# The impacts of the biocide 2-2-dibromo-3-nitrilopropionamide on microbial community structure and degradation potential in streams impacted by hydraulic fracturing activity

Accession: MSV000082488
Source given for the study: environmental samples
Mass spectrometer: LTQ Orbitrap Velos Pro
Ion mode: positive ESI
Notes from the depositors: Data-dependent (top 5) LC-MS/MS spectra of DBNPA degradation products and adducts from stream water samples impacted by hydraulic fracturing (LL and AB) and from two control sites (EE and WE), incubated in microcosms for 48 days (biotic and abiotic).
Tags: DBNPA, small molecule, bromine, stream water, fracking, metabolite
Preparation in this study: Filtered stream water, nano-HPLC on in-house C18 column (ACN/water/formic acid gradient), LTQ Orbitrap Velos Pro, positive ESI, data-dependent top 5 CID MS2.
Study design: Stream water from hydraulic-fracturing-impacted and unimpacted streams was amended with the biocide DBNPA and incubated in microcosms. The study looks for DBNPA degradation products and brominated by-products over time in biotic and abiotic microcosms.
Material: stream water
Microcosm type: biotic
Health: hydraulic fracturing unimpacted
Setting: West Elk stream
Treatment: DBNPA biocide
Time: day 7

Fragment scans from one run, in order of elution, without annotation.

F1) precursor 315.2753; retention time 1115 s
{80.012, 57} {107.906, 45} {123.903, 46} {124.075, 51} {140.182, 44} {161.926, 50} {180.833, 51} {201.123, 46} {227.176, 1000} {233.936, 57} {241.003, 60} {252.829, 108} {267.057, 54} {269.186, 108} {270.839, 145} {281.187, 57} {297.137, 47} {300.229, 58} {310.839, 44}

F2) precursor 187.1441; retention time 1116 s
{58.065, 195} {84.044, 77} {94.065, 34} {107.086, 28} {112.076, 512} {112.088, 221} {114.091, 27} {122.109, 58} {123.117, 1000} {124.125, 64} {125.096, 61} {136.112, 245} {139.112, 37} {140.143, 501} {140.988, 156} {141.151, 769} {142.122, 29} {143.047, 60} {152.107, 29} {158.998, 46} {169.134, 146} {170.118, 358}

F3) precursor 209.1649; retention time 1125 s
{82.065, 37} {83.085, 49} {84.081, 32} {96.081, 53} {98.096, 23} {100.112, 914} {110.060, 112} {122.060, 30} {127.087, 656} {139.087, 1000} {192.138, 80} {209.165, 839}

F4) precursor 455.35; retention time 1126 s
{209.165, 277} {210.149, 60} {210.168, 265} {211.152, 54} {211.171, 36} {226.191, 81} {227.195, 82} {327.284, 27} {336.228, 84} {337.232, 234} {338.234, 71} {418.326, 59} {419.328, 34} {435.333, 42} {436.336, 1000} {437.339, 748} {455.350, 322}

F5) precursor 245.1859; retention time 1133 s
{100.112, 175} {117.139, 71} {209.165, 1000} {210.149, 74} {227.175, 536} {228.159, 25} {245.186, 32}

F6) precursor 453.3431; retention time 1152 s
{209.166, 122} {210.150, 35} {226.192, 61} {336.229, 134} {417.324, 33} {435.334, 1000} {453.345, 400}

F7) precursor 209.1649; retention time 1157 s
{82.065, 34} {83.085, 57} {84.081, 32} {96.081, 57} {98.096, 21} {100.112, 987} {110.060, 124} {122.060, 30} {127.087, 635} {139.087, 1000} {192.138, 77} {209.165, 632}

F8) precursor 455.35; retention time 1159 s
{209.165, 243} {210.149, 46} {210.168, 248} {211.152, 50} {211.172, 28} {226.192, 64} {227.195, 75} {327.284, 27} {336.228, 71} {337.232, 196} {338.234, 58} {418.326, 56} {419.329, 26} {435.333, 37} {436.336, 1000} {437.339, 602} {455.350, 270}

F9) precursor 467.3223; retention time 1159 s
{210.149, 20} {336.228, 53} {337.212, 127} {354.239, 172} {431.301, 27} {449.312, 1000} {450.297, 32}

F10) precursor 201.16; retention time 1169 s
{74.060, 647} {81.904, 21} {108.044, 155} {112.076, 179} {113.107, 55} {116.107, 64} {123.117, 276} {138.128, 1000} {139.123, 32} {145.097, 69} {156.138, 409} {157.134, 46} {158.117, 104} {168.138, 540} {173.165, 177} {183.150, 33} {184.133, 116}

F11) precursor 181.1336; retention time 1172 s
{54.949, 11} {73.909, 12} {86.969, 11} {90.954, 11} {93.087, 11} {98.096, 68} {105.033, 39} {109.076, 39} {110.084, 77} {111.092, 344} {123.922, 13} {136.006, 13} {137.107, 99} {138.115, 278} {139.123, 68} {140.107, 13} {140.919, 12} {163.123, 88} {164.126, 20} {170.914, 22} {176.207, 11} {181.134, 1000}

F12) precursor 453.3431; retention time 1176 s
{209.166, 198} {210.150, 62} {226.193, 98} {336.231, 187} {343.309, 26} {417.326, 43} {435.336, 1000} {436.340, 268} {453.347, 680}

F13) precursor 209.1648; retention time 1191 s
{82.065, 34} {83.085, 46} {84.081, 26} {96.081, 55} {98.096, 30} {100.112, 929} {110.060, 115} {122.060, 25} {127.087, 681} {139.087, 1000} {192.138, 88} {209.165, 618}

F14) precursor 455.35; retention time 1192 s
{209.165, 252} {210.149, 51} {210.168, 258} {211.152, 56} {211.171, 32} {226.191, 78} {227.195, 76} {327.284, 31} {336.228, 72} {337.232, 222} {338.234, 69} {418.326, 58} {419.330, 30} {435.333, 41} {436.336, 1000} {437.339, 772} {455.350, 273}

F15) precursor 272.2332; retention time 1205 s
{63.912, 30} {86.091, 29} {99.953, 35} {128.143, 127} {132.130, 29} {156.102, 79} {158.913, 34} {198.969, 31} {201.974, 53} {202.929, 30} {209.165, 107} {226.927, 80} {227.176, 96} {242.226, 36} {247.900, 30} {254.222, 43} {255.170, 1000} {255.207, 63} {256.021, 64}

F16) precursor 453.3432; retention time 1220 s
{209.165, 118} {210.150, 35} {226.192, 61} {336.229, 131} {417.324, 33} {435.334, 1000} {453.345, 375}

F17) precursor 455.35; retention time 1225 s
{209.165, 264} {210.149, 45} {210.168, 270} {211.152, 50} {211.172, 32} {226.191, 83} {227.195, 76} {327.284, 21} {336.228, 68} {337.232, 224} {338.234, 66} {418.326, 61} {419.329, 32} {435.333, 48} {436.336, 1000} {437.339, 805} {455.350, 275}

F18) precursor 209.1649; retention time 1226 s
{82.065, 23} {83.085, 49} {96.081, 50} {100.112, 817} {110.060, 112} {127.087, 634} {139.087, 1000} {192.138, 82} {209.165, 486}

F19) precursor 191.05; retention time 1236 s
{84.961, 22} {98.977, 53} {100.992, 40} {116.987, 440} {119.003, 234} {126.983, 36} {128.998, 47} {129.959, 1000} {136.006, 32} {144.982, 980} {145.027, 23} {145.990, 716} {146.998, 177} {147.969, 35} {162.956, 86} {162.993, 147} {163.051, 22} {164.000, 32} {173.097, 22} {175.049, 140} {175.920, 24} {175.964, 217}

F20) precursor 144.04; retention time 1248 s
{65.913, 69} {82.989, 65} {98.977, 93} {99.985, 95} {100.005, 269} {100.112, 163} {105.971, 68} {110.119, 88} {114.971, 65} {116.003, 1000} {119.066, 67} {127.008, 623} {136.006, 157} {137.833, 85} {140.172, 65}

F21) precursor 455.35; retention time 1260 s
{209.165, 282} {210.149, 51} {210.168, 284} {211.152, 56} {211.172, 39} {226.191, 74} {227.195, 83} {327.283, 24} {336.228, 72} {337.232, 225} {338.235, 90} {418.326, 54} {419.330, 38} {435.333, 56} {436.336, 1000} {437.339, 958} {455.350, 193}

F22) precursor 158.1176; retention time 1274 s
{72.081, 28} {100.076, 41} {113.060, 102} {114.091, 442} {140.107, 1000} {141.091, 23}

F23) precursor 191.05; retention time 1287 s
{71.100, 21} {98.976, 83} {100.992, 44} {116.987, 484} {119.003, 192} {126.972, 44} {126.983, 33} {129.959, 1000} {136.006, 24} {144.982, 983} {145.027, 26} {145.990, 621} {146.998, 152} {147.969, 25} {162.956, 77} {162.992, 83} {164.001, 51} {175.049, 126} {175.964, 142}

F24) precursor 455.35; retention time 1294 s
{209.165, 248} {210.149, 47} {210.168, 260} {211.152, 53} {211.172, 32} {226.191, 72} {227.195, 70} {327.284, 31} {336.228, 72} {337.232, 198} {338.235, 81} {344.310, 21} {418.326, 56} {419.329, 32} {435.333, 49} {436.336, 1000} {437.339, 888} {455.350, 242}

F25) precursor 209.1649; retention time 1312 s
{82.065, 29} {83.086, 33} {96.081, 57} {98.097, 25} {100.112, 913} {110.060, 93} {127.087, 664} {139.087, 1000} {192.138, 72} {209.165, 434}

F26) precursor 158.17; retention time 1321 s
{100.076, 48} {113.060, 118} {114.091, 433} {140.107, 1000} {141.091, 29}

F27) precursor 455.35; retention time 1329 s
{209.165, 237} {210.149, 50} {210.168, 273} {211.152, 47} {211.172, 22} {226.192, 70} {227.195, 79} {336.228, 74} {337.232, 210} {338.234, 68} {344.311, 23} {418.326, 55} {419.329, 30} {435.332, 33} {436.336, 1000} {437.339, 679} {455.350, 263}

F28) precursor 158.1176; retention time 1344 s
{100.076, 51} {113.060, 101} {114.091, 440} {140.107, 1000} {141.091, 53}

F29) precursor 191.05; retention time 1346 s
{70.084, 21} {85.969, 20} {98.977, 62} {109.134, 22} {116.987, 400} {119.003, 229} {126.983, 28} {128.998, 21} {129.959, 1000} {136.006, 35} {144.982, 962} {145.990, 751} {146.998, 137} {162.956, 113} {162.993, 107} {164.000, 29} {175.049, 107} {175.964, 206}

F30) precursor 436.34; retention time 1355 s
{182.154, 22} {209.165, 254} {210.149, 168} {210.168, 104} {211.152, 81} {226.191, 544} {227.195, 226} {228.160, 36} {309.254, 20} {325.297, 22} {326.280, 40} {335.244, 49} {336.228, 1000} {337.232, 864} {417.322, 278} {418.326, 372} {436.336, 86}

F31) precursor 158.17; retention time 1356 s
{72.081, 21} {100.076, 31} {113.060, 102} {114.091, 423} {140.107, 1000} {141.091, 39}

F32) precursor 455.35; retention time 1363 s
{209.165, 227} {210.149, 46} {210.168, 236} {211.152, 43} {211.171, 28} {226.191, 76} {227.195, 64} {327.284, 22} {336.228, 68} {337.232, 184} {338.234, 85} {418.326, 44} {419.329, 31} {435.333, 55} {436.336, 841} {437.339, 1000} {455.350, 186}

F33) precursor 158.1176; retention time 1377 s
{72.081, 28} {100.076, 40} {113.060, 112} {114.091, 432} {140.107, 1000} {141.091, 34}

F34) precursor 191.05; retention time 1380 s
{98.977, 76} {100.992, 32} {113.935, 20} {116.987, 435} {119.003, 226} {126.972, 40} {126.983, 28} {129.959, 1000} {130.967, 29} {136.005, 29} {144.982, 970} {145.026, 30} {145.990, 859} {146.998, 161} {147.969, 32} {162.956, 83} {162.993, 111} {164.001, 57} {175.049, 103} {175.964, 193}

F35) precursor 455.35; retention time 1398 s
{209.165, 259} {210.149, 55} {210.168, 243} {211.152, 56} {211.171, 36} {226.191, 76} {227.195, 76} {327.283, 28} {336.228, 77} {337.232, 233} {338.235, 74} {418.326, 65} {419.330, 26} {435.332, 43} {436.336, 1000} {437.339, 697} {455.350, 299}

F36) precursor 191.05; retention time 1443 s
{98.977, 116} {116.987, 449} {119.003, 188} {119.974, 20} {126.972, 33} {126.983, 38} {128.998, 33} {129.959, 1000} {130.966, 22} {144.982, 934} {145.990, 802} {146.998, 152} {147.969, 20} {162.956, 85} {162.993, 75} {164.001, 52} {175.049, 72} {175.919, 31} {175.964, 183}

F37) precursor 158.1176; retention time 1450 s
{100.076, 33} {113.060, 111} {114.091, 428} {140.107, 1000} {141.091, 39}

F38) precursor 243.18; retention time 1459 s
{64.935, 50} {71.916, 56} {81.061, 53} {81.934, 46} {85.006, 52} {103.095, 101} {123.117, 875} {128.107, 81} {168.214, 48} {172.991, 47} {181.822, 57} {181.930, 230} {196.954, 1000} {197.961, 372} {214.964, 126} {224.993, 77} {225.159, 125} {225.977, 177} {226.144, 239} {227.936, 297} {228.272, 58} {234.185, 69}

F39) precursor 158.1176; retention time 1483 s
{100.076, 43} {113.060, 103} {114.091, 473} {140.107, 1000} {141.091, 43}

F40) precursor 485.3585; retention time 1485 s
{184.170, 65} {185.173, 40} {302.196, 922} {303.200, 1000} {424.305, 77} {425.309, 266} {450.315, 33}

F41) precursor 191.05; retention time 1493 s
{98.977, 80} {116.987, 443} {119.003, 221} {126.971, 34} {128.998, 30} {129.959, 1000} {130.966, 31} {144.982, 892} {145.027, 39} {145.990, 819} {146.998, 117} {147.969, 37} {162.956, 109} {162.993, 112} {164.000, 44} {175.049, 116} {175.920, 23} {175.964, 188}

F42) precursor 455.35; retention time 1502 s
{209.165, 182} {210.149, 36} {210.168, 201} {211.152, 44} {211.172, 31} {226.191, 59} {227.195, 55} {336.228, 59} {337.232, 164} {338.234, 74} {418.327, 44} {419.329, 26} {435.332, 53} {436.336, 625} {437.339, 1000} {455.350, 125}

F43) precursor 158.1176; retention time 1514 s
{72.081, 21} {100.076, 43} {113.060, 112} {114.091, 425} {140.107, 1000} {141.091, 39}

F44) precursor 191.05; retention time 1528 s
{83.995, 21} {90.887, 21} {98.976, 80} {100.992, 39} {116.987, 474} {117.995, 21} {119.003, 175} {126.983, 38} {128.999, 31} {129.959, 1000} {144.982, 996} {145.990, 823} {146.998, 139} {147.969, 24} {162.956, 82} {162.993, 122} {175.049, 115} {175.921, 21} {175.964, 184} {187.094, 24}

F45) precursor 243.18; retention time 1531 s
{64.051, 37} {84.081, 40} {123.117, 352} {128.106, 51} {162.894, 33} {181.930, 285} {187.175, 37} {196.954, 1000} {197.961, 263} {197.991, 38} {198.969, 129} {199.169, 40} {200.244, 32} {203.158, 31} {214.964, 100} {224.994, 99} {225.159, 113} {225.977, 211} {226.144, 267} {227.935, 218} {234.178, 56} {238.973, 49}

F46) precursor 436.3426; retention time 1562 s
{182.154, 34} {209.165, 264} {210.149, 186} {210.168, 114} {211.152, 89} {226.191, 577} {227.195, 274} {228.160, 36} {310.257, 28} {326.281, 36} {335.244, 44} {336.228, 1000} {337.232, 946} {417.322, 278} {418.326, 433}

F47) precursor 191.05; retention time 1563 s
{84.961, 20} {98.977, 84} {100.992, 37} {116.987, 475} {119.003, 207} {126.972, 45} {126.983, 30} {129.959, 1000} {130.966, 27} {136.006, 25} {144.982, 951} {145.027, 24} {145.990, 776} {146.998, 157} {147.970, 22} {162.956, 107} {162.992, 122} {164.001, 39} {175.049, 104} {175.920, 24} {175.964, 190}

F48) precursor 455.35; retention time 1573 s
{209.165, 196} {210.149, 33} {210.168, 186} {211.152, 42} {211.172, 20} {226.191, 54} {227.195, 50} {336.228, 60} {337.232, 160} {338.234, 56} {418.326, 44} {419.329, 24} {435.333, 44} {436.336, 678} {437.339, 1000} {455.350, 136}

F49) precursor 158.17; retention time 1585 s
{100.076, 49} {113.060, 104} {114.091, 429} {140.107, 1000} {141.091, 32}

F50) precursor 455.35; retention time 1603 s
{209.165, 179} {210.149, 32} {210.168, 187} {211.152, 44} {211.172, 26} {226.191, 50} {227.195, 51} {336.228, 56} {337.232, 128} {338.234, 54} {418.326, 34} {419.329, 33} {435.332, 58} {436.336, 625} {437.339, 1000} {455.350, 113}

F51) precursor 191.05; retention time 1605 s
{98.977, 86} {100.992, 23} {116.987, 501} {119.003, 204} {126.972, 31} {128.999, 40} {129.959, 1000} {130.967, 24} {136.006, 29} {144.982, 992} {145.027, 22} {145.990, 808} {146.998, 127} {147.969, 43} {162.043, 25} {162.956, 112} {162.993, 106} {164.000, 50} {175.049, 72} {175.964, 165} {176.837, 21}

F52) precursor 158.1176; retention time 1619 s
{100.076, 44} {113.060, 103} {114.091, 426} {140.107, 1000} {141.091, 43}

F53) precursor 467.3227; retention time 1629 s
{210.149, 21} {336.228, 43} {337.212, 125} {354.239, 154} {431.301, 24} {449.312, 1000} {450.297, 30}

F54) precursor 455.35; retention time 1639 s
{209.165, 161} {210.149, 31} {210.168, 177} {211.152, 31} {211.172, 24} {226.192, 42} {227.195, 47} {327.283, 23} {336.228, 52} {337.232, 131} {338.234, 54} {418.326, 34} {419.329, 22} {435.333, 54} {436.336, 541} {437.339, 1000} {455.350, 101}

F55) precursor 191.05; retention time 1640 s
{98.977, 93} {100.992, 37} {116.987, 452} {119.003, 165} {126.972, 48} {126.983, 24} {128.999, 33} {129.959, 1000} {144.982, 913} {145.027, 33} {145.990, 686} {146.998, 136} {147.969, 40} {162.956, 76} {162.993, 92} {164.000, 39} {175.049, 101} {175.964, 149}

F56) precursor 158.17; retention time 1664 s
{72.081, 23} {100.076, 58} {113.060, 133} {114.091, 467} {140.107, 1000} {141.091, 39}

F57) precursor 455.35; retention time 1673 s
{209.165, 211} {210.149, 36} {210.168, 206} {211.152, 44} {211.171, 31} {226.191, 74} {227.195, 69} {327.283, 20} {336.228, 52} {337.232, 166} {338.234, 72} {418.326, 49} {419.329, 31} {435.333, 53} {436.336, 709} {437.339, 1000} {455.350, 138}

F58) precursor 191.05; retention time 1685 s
{84.961, 22} {98.977, 89} {100.992, 31} {116.987, 419} {119.003, 192} {126.972, 31} {126.983, 26} {128.999, 31} {129.959, 1000} {144.982, 893} {145.990, 712} {146.998, 130} {147.969, 26} {162.956, 66} {162.993, 98} {164.000, 33} {175.049, 85} {175.964, 181}

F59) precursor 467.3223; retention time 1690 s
{210.149, 21} {336.228, 49} {337.212, 138} {354.239, 166} {431.301, 22} {449.312, 1000}

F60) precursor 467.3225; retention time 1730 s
{210.149, 23} {336.228, 46} {337.212, 138} {354.239, 188} {431.302, 30} {449.312, 1000} {450.296, 49}

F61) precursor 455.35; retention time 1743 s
{209.165, 238} {210.149, 47} {210.168, 217} {211.152, 53} {211.172, 31} {226.192, 66} {227.195, 61} {327.284, 22} {336.228, 69} {337.232, 179} {338.235, 64} {418.326, 52} {419.329, 32} {435.333, 51} {436.336, 768} {437.339, 1000} {455.350, 170}

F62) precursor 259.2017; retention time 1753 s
{100.112, 169} {117.139, 47} {209.165, 1000} {210.149, 125} {227.175, 536} {242.175, 47} {259.202, 32}

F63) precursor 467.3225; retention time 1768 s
{336.228, 49} {337.212, 113} {354.239, 178} {431.301, 30} {449.312, 1000} {450.296, 42}
